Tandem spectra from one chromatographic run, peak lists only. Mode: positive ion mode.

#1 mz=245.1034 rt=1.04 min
strong (>30%): 245.0998
medium (5-30%): 216.9835 194.8942 187.1011

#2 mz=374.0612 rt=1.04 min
strong (>30%): 374.0573
medium (5-30%): 356.0714 354.8827 353.9702 323.8338 320.9695 276.9139 260.0268 225.8889 133.0184

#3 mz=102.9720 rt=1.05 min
strong (>30%): 88.0239 84.9613
medium (5-30%): 102.9711 97.0294 81.0148

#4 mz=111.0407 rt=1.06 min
strong (>30%): 88.0207 79.0197
medium (5-30%): 90.9805

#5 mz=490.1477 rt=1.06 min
strong (>30%): 490.1454 374.0555
medium (5-30%): 406.3577 375.0664 356.0432 347.0065 338.2657 308.9001 308.1500 169.0420

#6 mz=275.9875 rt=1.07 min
strong (>30%): 275.9845 266.9502 234.9563 139.0304
medium (5-30%): 257.9735 252.9657 248.9486 221.9501 219.0495 217.0095

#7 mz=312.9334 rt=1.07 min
strong (>30%): 294.9204 277.9045 276.9086 275.9825 263.9247 258.8963 233.9048 199.1816 133.0171 115.0889

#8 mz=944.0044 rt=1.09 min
strong (>30%): 927.6670 897.7501 883.7149 732.6847 696.0133 640.6398 566.7786 281.1375
medium (5-30%): 926.3955 779.0199

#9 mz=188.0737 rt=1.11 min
strong (>30%): 188.0713 170.9606 170.0596 146.0582 143.9968
medium (5-30%): 168.9837 153.9405 152.9553 144.0815 134.9778

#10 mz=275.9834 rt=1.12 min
strong (>30%): 273.1888 257.9663 257.0177 254.0598 248.9417 239.9583 234.9550 233.9257 212.9149
medium (5-30%): 199.0640

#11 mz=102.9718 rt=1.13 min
strong (>30%): 97.0308 84.9591

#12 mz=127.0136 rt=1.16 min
strong (>30%): 114.0427 105.0397
medium (5-30%): 120.9850 109.9890 106.9986 89.9569 84.9628

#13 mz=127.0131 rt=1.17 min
strong (>30%): 127.0131 114.0433 107.9740 105.0389 99.0041 96.0341

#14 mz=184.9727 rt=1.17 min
strong (>30%): 184.9693 168.0035 167.9534 166.9852 162.0089 143.9925 133.9828 132.9802 104.0350 102.9732

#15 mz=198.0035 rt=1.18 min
strong (>30%): 198.0002 174.9713 144.9681
medium (5-30%): 194.9066 179.9966 179.0216 176.9874 175.9846 175.9611 170.1565

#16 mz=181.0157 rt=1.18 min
strong (>30%): 159.9686 146.0656 96.0324 84.9568
medium (5-30%): 163.0016 162.0108 144.9823 143.9948 141.9606 113.0603

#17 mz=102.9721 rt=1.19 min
strong (>30%): 84.9608
medium (5-30%): 94.9918 88.0214 85.9843

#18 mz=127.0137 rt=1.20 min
strong (>30%): 115.0075 114.0485 107.0354 105.0394 99.0045 84.9610
medium (5-30%): 119.0360 114.1058 102.9740

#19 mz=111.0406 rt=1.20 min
strong (>30%): 111.0391 91.0301 87.0042 79.0981 79.0180 78.9924

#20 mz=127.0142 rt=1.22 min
strong (>30%): 119.0337 115.0072 114.0450 105.0378 89.9656
medium (5-30%): 84.9594

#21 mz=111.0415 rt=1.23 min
strong (>30%): 99.5311 90.5257 87.0042
medium (5-30%): 100.0383

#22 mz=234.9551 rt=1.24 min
strong (>30%): 234.9522
medium (5-30%): 225.0629 219.0522 216.9387 208.9268 207.0547 199.0176 191.0592 189.0436 180.9264

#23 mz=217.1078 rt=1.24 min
strong (>30%): 217.1059
medium (5-30%): 209.0716 207.0492 197.9845 191.0590 173.0500 167.0226 157.0840
weak (<5%): 198.9623 133.0226

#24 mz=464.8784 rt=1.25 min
strong (>30%): 464.8797 446.8608 428.8528 392.8348 350.8785
medium (5-30%): 448.8980 426.8370 368.8790 332.8638 314.8553

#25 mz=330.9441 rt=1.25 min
strong (>30%): 312.9295 310.9519 303.1104 294.9197 276.9043 262.0106 258.9012 212.9211
medium (5-30%): 303.1417 276.8681

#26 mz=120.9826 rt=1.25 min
strong (>30%): 120.9824 102.9702 84.9600
medium (5-30%): 88.0240
weak (<5%): 79.0192

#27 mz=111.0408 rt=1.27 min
strong (>30%): 99.5323 90.5278
medium (5-30%): 109.0405 91.3331 79.0158

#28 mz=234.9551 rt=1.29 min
strong (>30%): 234.9514
medium (5-30%): 225.0616 219.0579 216.9402 214.9441 213.9204 207.0525 198.9304 191.0180 95.9795

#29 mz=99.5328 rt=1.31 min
strong (>30%): 88.0252 79.0199
medium (5-30%): 97.0057
weak (<5%): 97.9678 97.1199

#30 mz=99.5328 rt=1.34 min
strong (>30%): 97.0265 88.0245 79.0195
medium (5-30%): 80.9918

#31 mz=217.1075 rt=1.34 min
strong (>30%): 217.1051
medium (5-30%): 198.9566 198.9194 175.9761 174.9681
weak (<5%): 206.9817 199.9505 188.9686 157.1141 157.0824

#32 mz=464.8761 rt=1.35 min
strong (>30%): 464.8695 446.8587 429.8505 428.8482 392.8425 374.8144 368.8885 272.9646
medium (5-30%): 332.8663 314.8724

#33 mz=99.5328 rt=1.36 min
strong (>30%): 88.0256

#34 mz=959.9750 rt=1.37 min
strong (>30%): 959.9660
medium (5-30%): 957.9839 893.8174 893.1190 867.1838 863.5800 842.8354 811.6539 789.9843 320.1470

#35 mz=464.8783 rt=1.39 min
strong (>30%): 464.8721 446.8683 429.8512 428.8511 410.8385 356.8160 314.8554
medium (5-30%): 448.8589 350.8801 332.8680

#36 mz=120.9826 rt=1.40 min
strong (>30%): 120.9805 102.9703 84.9600
medium (5-30%): 88.0143

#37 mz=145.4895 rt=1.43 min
strong (>30%): 142.9864 133.9814 128.0186 124.9753 115.9762 84.9629
medium (5-30%): 135.9742 134.9440 110.9552 85.9625

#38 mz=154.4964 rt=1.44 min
strong (>30%): 142.9773 133.9801
medium (5-30%): 143.1346 136.0797 123.9418 106.9878 99.0436

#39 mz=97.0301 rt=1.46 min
strong (>30%): 79.0359

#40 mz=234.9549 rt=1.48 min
strong (>30%): 234.9541
medium (5-30%): 219.0561 218.9411 216.0524 207.0536 198.9286 167.0288 138.9406 131.0005 106.0524

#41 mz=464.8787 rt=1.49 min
strong (>30%): 464.8724 447.8615 446.8634 428.8524 410.8498 368.8844
medium (5-30%): 448.8568 429.8605 375.8142 350.8814

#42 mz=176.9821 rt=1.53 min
strong (>30%): 174.9813 158.9672 158.0025 149.0219 145.0378 141.9619 126.9998 89.9415
medium (5-30%): 136.0723 124.9991

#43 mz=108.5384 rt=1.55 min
strong (>30%): 100.0343 90.9461 90.0166

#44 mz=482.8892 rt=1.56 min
strong (>30%): 482.8820 464.8709 447.8610 446.8594 434.1988 410.8422 368.8835 350.8685 314.8570 205.9195

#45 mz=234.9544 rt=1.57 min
strong (>30%): 234.9524
medium (5-30%): 217.9403 216.9384 202.9534 200.9218 199.9416 198.9313 189.0439 174.9377 147.0820

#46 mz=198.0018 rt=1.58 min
strong (>30%): 198.0034 174.9845
medium (5-30%): 192.9797 162.9376 158.0049 156.9772 156.9660 139.0363 125.0012 116.9751

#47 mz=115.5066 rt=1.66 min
strong (>30%): 115.1070

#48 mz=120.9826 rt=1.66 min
strong (>30%): 102.9715 84.9609
medium (5-30%): 120.9807 79.0179
weak (<5%): 111.0452

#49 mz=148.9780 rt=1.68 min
strong (>30%): 132.0040 127.0045 114.0448 105.0384 88.9336 87.0423 84.9637
medium (5-30%): 148.9774 135.9460 133.0020

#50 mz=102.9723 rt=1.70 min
strong (>30%): 102.9708 97.0290 84.9601
medium (5-30%): 79.0178

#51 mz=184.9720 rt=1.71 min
strong (>30%): 184.9684 172.9657 166.9841 163.9616 155.1079 148.9739 145.0624 133.9794 120.9797 115.9714

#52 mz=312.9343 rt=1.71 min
strong (>30%): 295.9197 294.9176 276.9060
medium (5-30%): 302.8815 276.8747 275.8973 260.8969 246.8764 235.8968 171.0034

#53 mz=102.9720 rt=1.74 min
strong (>30%): 97.0309 88.0255 84.9605
medium (5-30%): 102.9722 84.9795

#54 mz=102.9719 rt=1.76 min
strong (>30%): 102.9693 88.0227 84.9601
medium (5-30%): 91.0251 79.0180

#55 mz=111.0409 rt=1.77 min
strong (>30%): 109.0289 97.0283 91.0267 88.0238
medium (5-30%): 87.0031

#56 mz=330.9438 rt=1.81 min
strong (>30%): 312.9262 294.9172 276.9092 261.1337 157.0429 109.0522
medium (5-30%): 312.8086 312.2326 300.9434 252.9149

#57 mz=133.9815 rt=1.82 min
strong (>30%): 133.9802 106.9631
medium (5-30%): 125.0008 103.0781 99.0806

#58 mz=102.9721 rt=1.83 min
strong (>30%): 102.9705 84.9614
medium (5-30%): 88.0242 79.0222

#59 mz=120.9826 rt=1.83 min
strong (>30%): 120.9828 84.9599
medium (5-30%): 103.0188 102.9782 88.0270
weak (<5%): 105.0723

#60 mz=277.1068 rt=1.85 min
strong (>30%): 277.1030 257.9669 248.9435 235.9498 234.9516 230.9293
medium (5-30%): 258.9642 253.9657 212.9236 194.9047

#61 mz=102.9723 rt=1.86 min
strong (>30%): 102.9705 100.0318 97.0288 84.9605

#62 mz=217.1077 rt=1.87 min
strong (>30%): 217.1055
medium (5-30%): 209.0297 180.9487
weak (<5%): 215.0199 198.9937 193.0012 188.9708 182.9026 176.0702 159.0839

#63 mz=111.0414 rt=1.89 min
strong (>30%): 99.0147 96.0119 89.0234 88.0247 79.0181
medium (5-30%): 97.0262 90.0058

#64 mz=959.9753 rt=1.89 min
strong (>30%): 959.9683
medium (5-30%): 927.6234 894.6215 890.5607 882.6190 846.6647 844.2823 730.9794 703.5078 466.8118

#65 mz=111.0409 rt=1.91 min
strong (>30%): 100.0338 97.0311 88.0260 87.0042 79.0199
medium (5-30%): 99.0138 91.8903

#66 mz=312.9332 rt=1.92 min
strong (>30%): 312.9317 294.9177 276.9113 258.8977
medium (5-30%): 311.2551 295.9219 290.9021 245.8796 151.0960 101.0582

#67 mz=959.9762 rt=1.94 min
strong (>30%): 899.8839 868.5927 860.1307 707.2088 705.6475 657.6568 507.5286 497.2057 492.0119 251.0899

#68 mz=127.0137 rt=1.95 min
strong (>30%): 127.0169 117.0411 108.9921 99.0151 99.0085 84.9607

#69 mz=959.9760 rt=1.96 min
strong (>30%): 959.9727
medium (5-30%): 958.0214 922.0073 810.2580 722.6870 720.3751 667.8868 647.7311 276.8957 157.9618

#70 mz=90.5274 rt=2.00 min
strong (>30%): 88.0231 81.5221 79.0078
medium (5-30%): 79.1037

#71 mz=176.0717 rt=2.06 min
strong (>30%): 176.0702
medium (5-30%): 165.0597 158.9700 158.0047 156.9691 155.0618 153.0556 144.0549 138.9667 120.9541

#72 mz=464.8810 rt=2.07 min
strong (>30%): 464.8777 446.8687 428.8495 410.8431 394.8222 392.8202 368.8905 332.8660 325.0906 296.8463

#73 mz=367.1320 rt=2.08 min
strong (>30%): 321.1225
medium (5-30%): 322.1241 277.0977 251.0782 233.0706 189.0425

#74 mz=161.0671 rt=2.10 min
strong (>30%): 161.0646
medium (5-30%): 148.0564 143.9967 139.0520 84.9606
weak (<5%): 145.0163 126.0431 117.0389 102.9715 100.9933

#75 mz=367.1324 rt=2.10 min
strong (>30%): 321.1223
medium (5-30%): 322.1253 277.0971 251.0798 233.0699 207.0529 189.0430

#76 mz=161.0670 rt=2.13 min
strong (>30%): 161.0653
medium (5-30%): 139.0538 126.0439
weak (<5%): 148.0559 145.0163 138.9910 135.0516 120.9792 117.0384 84.9595

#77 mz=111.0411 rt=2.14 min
strong (>30%): 109.0397 97.0292 88.0243 79.0186
medium (5-30%): 96.9841

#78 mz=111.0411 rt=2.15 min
strong (>30%): 105.0172 97.0288 87.0026 79.0175
medium (5-30%): 109.0430 100.0388 88.9887 88.0229
weak (<5%): 88.0800

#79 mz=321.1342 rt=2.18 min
strong (>30%): 321.1324 319.1420 277.1142 255.0003 251.0823 233.0674 214.9391 207.0478 201.1109 120.0782

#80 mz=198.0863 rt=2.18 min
strong (>30%): 198.0827 176.0698
medium (5-30%): 193.0423 179.1080 178.9794 175.0437 174.9774 154.0798 145.0518 123.0816

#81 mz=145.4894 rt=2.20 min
strong (>30%): 133.9740 122.0214 117.0109 110.0084 103.9507 99.0069
medium (5-30%): 143.9828 142.9822 124.9742

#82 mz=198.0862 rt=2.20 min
strong (>30%): 198.0843
medium (5-30%): 184.9662 183.1387 176.9765 176.0770 174.9906 156.9719
weak (<5%): 192.9570 158.9689 154.0562

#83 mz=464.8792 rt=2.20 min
strong (>30%): 464.8760 447.8617 446.8560 429.8567 428.8538 410.8430 392.8388 368.8827 332.8610 314.8609

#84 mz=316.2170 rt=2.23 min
strong (>30%): 269.9118 102.0934
medium (5-30%): 299.0873 288.9487 274.9885 257.9432 255.1130 252.9370 212.1613 115.0408

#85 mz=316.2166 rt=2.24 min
strong (>30%): 316.2129
medium (5-30%): 285.9525 267.9174 264.1440 260.8878 215.8875 115.0351 103.0954 102.0923
weak (<5%): 275.0857

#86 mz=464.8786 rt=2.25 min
strong (>30%): 464.8731 446.8655 394.8304 392.8307 374.8218
medium (5-30%): 447.8707 428.8419 410.8429 396.1753 351.8785

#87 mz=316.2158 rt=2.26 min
strong (>30%): 316.2115
medium (5-30%): 300.1693 297.8799 240.1077 224.8920 221.9678 219.0738 209.0793 208.1056 102.0926

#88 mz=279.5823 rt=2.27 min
strong (>30%): 269.9046 268.0685 259.0621 251.9032 248.0250 242.9078 221.9265 201.0436 185.0754 133.0492

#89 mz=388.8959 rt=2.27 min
strong (>30%): 388.9017 386.8920 382.8820 370.8841 368.8821 352.8696 316.8587 298.8452 292.9069 238.8729

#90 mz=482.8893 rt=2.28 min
strong (>30%): 481.2361 464.8719 446.8645 428.8514 392.8300 374.8223 370.8856 368.8881
medium (5-30%): 448.8514 244.9054

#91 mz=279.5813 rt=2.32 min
strong (>30%): 277.0838 270.9414 269.9175 263.9068 254.9692 239.9314 236.9662 224.8908 210.0968 194.9133

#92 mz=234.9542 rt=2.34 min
strong (>30%): 234.9509 216.9429
medium (5-30%): 233.0750 232.9351 230.9382 225.0643 217.1061 216.0841 199.9310 189.0458

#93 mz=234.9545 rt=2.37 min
strong (>30%): 234.9527 217.0780 216.9453 198.9296
medium (5-30%): 222.0803 208.0324 207.0547 199.9348 163.0283 86.0898

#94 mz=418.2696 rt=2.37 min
strong (>30%): 402.2413 401.2383
medium (5-30%): 398.9135 381.3114 360.6813 352.4148 334.8372 325.8268 189.1092 133.0828

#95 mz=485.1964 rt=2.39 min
strong (>30%): 439.1853 263.0774
medium (5-30%): 464.8734 428.8565 395.1610 351.1327 332.8630 314.8610 310.9116 219.0562

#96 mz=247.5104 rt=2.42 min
strong (>30%): 246.0081 236.0049 230.9305 227.9929 203.9072 194.8987 183.9964 177.0057 127.0394 81.0342

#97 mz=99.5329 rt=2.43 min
strong (>30%): 97.0290 88.0239
medium (5-30%): 94.8843 88.0030 79.0311

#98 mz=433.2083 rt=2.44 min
strong (>30%): 433.2047
medium (5-30%): 431.2424 422.8730 407.8172 398.8779 386.8983 380.3607 359.3373 126.0514 95.0584

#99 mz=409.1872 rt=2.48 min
strong (>30%): 409.1840
medium (5-30%): 407.1893
weak (<5%): 388.8919 386.8943 370.8950 312.8920 310.9136 241.9396 169.0627 120.0823

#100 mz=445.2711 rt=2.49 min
strong (>30%): 366.8644 177.1108 133.0866 101.0581
medium (5-30%): 417.9592 368.8938 280.9449 195.1233 189.1148 133.0656

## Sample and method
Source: Homo sapiens
MS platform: maXis
Clinical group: healthy
Extract: ethanol-water 1:1
Method: C18 reverse phase, ESI positive, maXis
Material: facial skin swab
Study: Shiseido skin samples
Keywords: skin, beauty products
